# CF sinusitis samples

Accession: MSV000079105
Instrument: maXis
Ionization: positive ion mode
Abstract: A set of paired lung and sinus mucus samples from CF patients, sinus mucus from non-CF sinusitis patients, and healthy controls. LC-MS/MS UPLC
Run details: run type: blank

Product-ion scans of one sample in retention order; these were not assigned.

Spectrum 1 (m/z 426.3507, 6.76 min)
large [over 25%]: 400.8802 351.0103 284.8625 251.1362 245.0083 167.9120 151.0391 149.0370 134.0505 133.0468

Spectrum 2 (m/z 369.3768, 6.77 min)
large [over 25%]: 325.3268 324.3215 | small [up to 25%]: 324.2763 324.1760 312.0055 291.9055 238.9992 198.1240 189.0014 147.1221

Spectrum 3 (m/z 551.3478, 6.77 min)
large [over 25%]: 551.3464 412.0259 | small [up to 25%]: 465.8712 442.9725 417.0097 242.9039 236.8963 231.1424 117.9596 115.9577

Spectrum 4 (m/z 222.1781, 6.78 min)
large [over 25%]: 176.9731 164.9160 158.9722 153.9513 136.9369 135.0385 134.9390 120.9497 116.9285 97.9631

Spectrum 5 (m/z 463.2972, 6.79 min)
large [over 25%]: 463.2967 380.3772 130.0825 | small [up to 25%]: 395.1390 392.8124 381.3288 375.8418 363.1682 171.0938 123.0793

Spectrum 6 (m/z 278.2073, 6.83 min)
large [over 25%]: 221.9261 221.8846 204.9097 202.9459 166.0853 163.9080 151.0613 148.1045 134.9422 100.9840

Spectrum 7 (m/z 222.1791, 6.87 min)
large [over 25%]: 164.9722 158.9663 156.9736 149.0134 140.9572 125.9820 122.9499 116.9304 112.9315 97.9842

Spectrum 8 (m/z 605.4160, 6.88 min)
large [over 25%]: 605.4172 488.8277 468.8226 465.1542 458.8618 451.9900 426.8080 375.2479 337.1052 286.8916

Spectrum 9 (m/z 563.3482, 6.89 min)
large [over 25%]: 561.3877 293.1683 | small [up to 25%]: 561.1838 524.9630 474.8011 395.4841 386.9651 295.1994 294.1696 99.0415

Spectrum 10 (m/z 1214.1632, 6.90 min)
large [over 25%]: 294.1710 293.1684 | small [up to 25%]: 1152.4803 1119.3998 1044.7023 1024.2643 679.3452 419.2316 295.1789 179.9736

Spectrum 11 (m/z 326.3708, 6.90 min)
large [over 25%]: 326.3718 253.9129 198.9098 187.2225 186.2169 | small [up to 25%]: 244.9149 234.9335 229.0684 224.9097 221.9172

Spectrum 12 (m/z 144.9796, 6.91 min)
large [over 25%]: 133.9779 132.0613 131.9590 124.0131 123.9592 122.0205 121.9626 106.0026 104.0053 103.9540

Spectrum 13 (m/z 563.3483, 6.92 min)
large [over 25%]: 561.3753 561.2687 472.9512 458.7466 433.4739 347.0098 340.8756 293.1698 211.0805 119.0308

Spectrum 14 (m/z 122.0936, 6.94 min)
large [over 25%]: 107.9024 107.7371 107.0688 106.0630

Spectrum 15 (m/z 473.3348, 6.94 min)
large [over 25%]: 473.3407 223.0588 207.0703 149.0409 | small [up to 25%]: 369.1470 349.8553 344.7557 300.9097 225.0711 208.0616

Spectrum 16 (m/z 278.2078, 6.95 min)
large [over 25%]: 231.9327 200.9634 188.0368 170.9064 166.0822 158.9346 151.0590 107.0709 | small [up to 25%]: 148.9770 116.9269

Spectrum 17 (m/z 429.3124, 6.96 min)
large [over 25%]: 429.3117 311.2858 | small [up to 25%]: 368.8221 358.8764 325.3308 318.8589 304.9727 273.8431 170.0619 149.0500

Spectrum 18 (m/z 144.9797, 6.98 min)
large [over 25%]: 124.0128 122.0162 106.0008 104.0049 103.9538 | small [up to 25%]: 133.9745 131.9606 121.9632 104.0488 102.9515

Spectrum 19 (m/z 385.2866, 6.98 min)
large [over 25%]: 385.2885 | small [up to 25%]: 331.2045 323.2199 292.3546 288.8872 252.8896 249.9329 219.1332 162.9412 112.9675

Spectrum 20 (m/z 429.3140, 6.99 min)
large [over 25%]: 429.3120 311.2859 | small [up to 25%]: 340.3908 328.3674 324.8535 312.8763 295.1925 294.8907 155.0918 134.0432

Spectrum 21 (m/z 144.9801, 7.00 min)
large [over 25%]: 131.9584 124.0149 123.9631 122.0180 121.9628 106.0016 104.0047 103.9554 88.9520 | small [up to 25%]: 105.9506

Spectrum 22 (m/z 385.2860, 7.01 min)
large [over 25%]: 385.2863 324.3121 318.8980 312.9096 299.1895 234.0775 229.0714 203.9110 199.0495 147.0545

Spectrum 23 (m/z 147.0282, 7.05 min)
large [over 25%]: 135.1063 134.0908 133.0850 131.0513 124.0156 123.0175 122.0152 106.0007 105.9511 104.0082

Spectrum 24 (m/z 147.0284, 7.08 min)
large [over 25%]: 135.1012 134.0951 131.9550 124.0128 121.9691 107.0668 106.9618 106.0642 106.0048 104.0062

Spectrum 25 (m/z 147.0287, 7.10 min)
large [over 25%]: 135.1007 134.0948 131.9573 131.0536 121.9619 118.9635 106.0034 104.0468 | small [up to 25%]: 137.1070 118.9939

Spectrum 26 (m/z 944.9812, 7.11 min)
large [over 25%]: 848.2708 827.1775 821.6918 808.1026 787.1439 773.7062 644.8336 534.8583 477.2891 402.9149

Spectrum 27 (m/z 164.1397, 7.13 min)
large [over 25%]: 164.1387 156.9612 149.1205 147.0786 135.0998 134.0922 120.0775 107.0894 | small [up to 25%]: 136.1091 134.9380

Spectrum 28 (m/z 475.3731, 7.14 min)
large [over 25%]: 388.3365 310.8956 223.0602 208.0680 207.0648 202.0558 200.0633 150.0428 | small [up to 25%]: 225.0777 167.0518

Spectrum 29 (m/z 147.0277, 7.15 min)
large [over 25%]: 135.1020 134.0953 132.0625 124.0181 120.0791 107.0668 106.0009 103.9494 93.0678 | small [up to 25%]: 106.8980

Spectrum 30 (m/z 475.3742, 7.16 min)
large [over 25%]: 473.3089 396.8419 225.0589 223.0636 208.0669 207.0640 200.0551 149.0414 137.0650 133.0469

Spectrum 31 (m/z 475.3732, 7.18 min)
large [over 25%]: 473.3170 409.1064 225.0727 223.0609 209.0568 207.0668 167.0509 150.0404 149.0450 133.0463

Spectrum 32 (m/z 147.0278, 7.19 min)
large [over 25%]: 145.0678 135.1024 134.0919 132.0602 124.0089 121.9608 120.0782 106.0041 | small [up to 25%]: 134.0689 125.9686

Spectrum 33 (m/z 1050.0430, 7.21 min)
large [over 25%]: 943.9673 831.3209 769.7532 552.8000 351.2004 274.2153 273.1026 144.0748 129.0465 128.0702

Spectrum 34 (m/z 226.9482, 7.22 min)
large [over 25%]: 195.0212 184.9467 173.9272 164.9518 164.9185 158.9747 143.9912 125.1079 118.9203 98.9564

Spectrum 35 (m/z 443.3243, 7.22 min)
large [over 25%]: 443.3269 | small [up to 25%]: 355.8629 330.8858 321.8332 320.8557 318.8767 317.0243 296.8635 285.1649 181.0833

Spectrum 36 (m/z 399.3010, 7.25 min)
large [over 25%]: 399.3053 358.8726 320.8750 317.1767 315.0324 305.2126 236.9024 198.9484 150.1208 125.0945

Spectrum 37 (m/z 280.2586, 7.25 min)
large [over 25%]: 267.9113 228.9841 177.9104 176.0755 167.0865 166.0835 151.0616 149.0241 134.0620 107.0873

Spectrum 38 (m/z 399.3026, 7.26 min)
large [over 25%]: 399.3028 365.2153 317.2015 294.8575 285.1649 253.8653 243.9472 216.8853 212.9234 181.0806

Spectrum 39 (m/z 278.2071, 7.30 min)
large [over 25%]: 278.2108 231.9539 201.0480 184.9088 151.0603 | small [up to 25%]: 249.0967 230.9155 173.9351 152.9504 134.9447

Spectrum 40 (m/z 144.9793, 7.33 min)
large [over 25%]: 135.1010 131.9710 124.0105 123.9616 122.0130 119.0525 105.9513 104.0448 104.0163 103.9542

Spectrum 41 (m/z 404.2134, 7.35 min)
large [over 25%]: 375.8495 345.0255 342.8848 319.1824 304.1913 292.1538 274.9144 264.2657 214.9115 206.0430

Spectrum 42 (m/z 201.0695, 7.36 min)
large [over 25%]: 199.1197 185.0847 161.0036 158.9633 150.9559 148.9745 140.9588 122.9461 114.0850 112.1103

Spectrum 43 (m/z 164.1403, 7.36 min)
large [over 25%]: 146.0907 135.1006 135.0593 134.0969 133.9814 133.0707 121.0805 118.9309 110.0589 88.9501

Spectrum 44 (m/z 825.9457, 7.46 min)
large [over 25%]: 825.9443 769.7090 727.1750 700.7421 670.7206 648.8220 547.3063 488.8716 408.9132 362.2548

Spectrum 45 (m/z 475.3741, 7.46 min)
large [over 25%]: 405.8283 405.2031 391.9727 340.3761 331.2117 224.9111 223.0618 207.0639 167.0518 134.0482

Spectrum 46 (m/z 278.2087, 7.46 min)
large [over 25%]: 253.9224 235.9385 178.9977 168.9348 166.0847 165.8988 160.9935 151.0572 142.9328 134.9414

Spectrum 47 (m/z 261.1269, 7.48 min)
large [over 25%]: 236.9434 218.9318 212.9089 201.0649 200.9232 184.0762 181.9252 175.0603 136.9183 132.8940

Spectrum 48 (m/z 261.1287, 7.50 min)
large [over 25%]: 236.9436 222.9263 219.9500 218.9359 200.9196 194.9101 185.8925 173.9194 143.9983 136.9183

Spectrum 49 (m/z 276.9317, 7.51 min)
large [over 25%]: 239.1130 195.9088 194.9289 190.9132 166.0839 152.9479 151.0636 149.0158 134.9414 114.0509

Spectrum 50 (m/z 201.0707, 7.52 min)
large [over 25%]: 176.9743 160.9645 159.9649 158.9638 158.0846 150.9788 148.9742 140.9565 139.9506 124.9921

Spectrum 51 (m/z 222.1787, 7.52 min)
large [over 25%]: 177.0090 173.9089 158.9682 156.9686 140.9530 134.9361 125.9395 122.9453 114.9112 101.9496

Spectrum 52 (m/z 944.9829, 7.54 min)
large [over 25%]: 944.9929 931.0439 846.6080 838.6531 794.8175 794.2116 781.7315 684.1570 200.9464 168.1029

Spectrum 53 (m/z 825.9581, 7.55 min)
large [over 25%]: 696.0035 653.2755 652.6652 576.8208 415.8644 415.2599 362.9179 283.1118 184.0654 135.0038

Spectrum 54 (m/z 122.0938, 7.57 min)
large [over 25%]: 120.0753 107.0698 106.0580

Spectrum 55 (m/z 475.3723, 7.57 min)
large [over 25%]: 402.3598 225.0569 223.1046 223.0596 222.1485 208.0604 207.0623 150.0430 149.0401 138.0290

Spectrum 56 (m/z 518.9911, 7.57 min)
large [over 25%]: 517.2999 507.4895 470.8630 452.8381 451.4932 406.7991 403.9142 335.2042 334.8727 253.1587

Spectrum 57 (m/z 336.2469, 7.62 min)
large [over 25%]: 224.1234 | small [up to 25%]: 336.2496 293.9049 225.1273 195.0865 154.0921 151.0855 150.0925 136.1091 99.9826

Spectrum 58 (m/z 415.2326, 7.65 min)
large [over 25%]: 332.2230 331.2103 329.0024 313.2044 297.8931 295.1865 263.0280 242.9256 242.1508 119.0764

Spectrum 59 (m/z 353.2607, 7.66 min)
large [over 25%]: 332.2085 328.9230 312.9096 296.3185 288.9109 267.1557 243.0249 218.8799 188.9220 178.9764

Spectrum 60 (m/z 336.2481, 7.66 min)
large [over 25%]: 225.1249 224.1232 | small [up to 25%]: 336.2464 296.9046 276.8780 274.8863 224.9127 118.9939 109.1012 91.0533
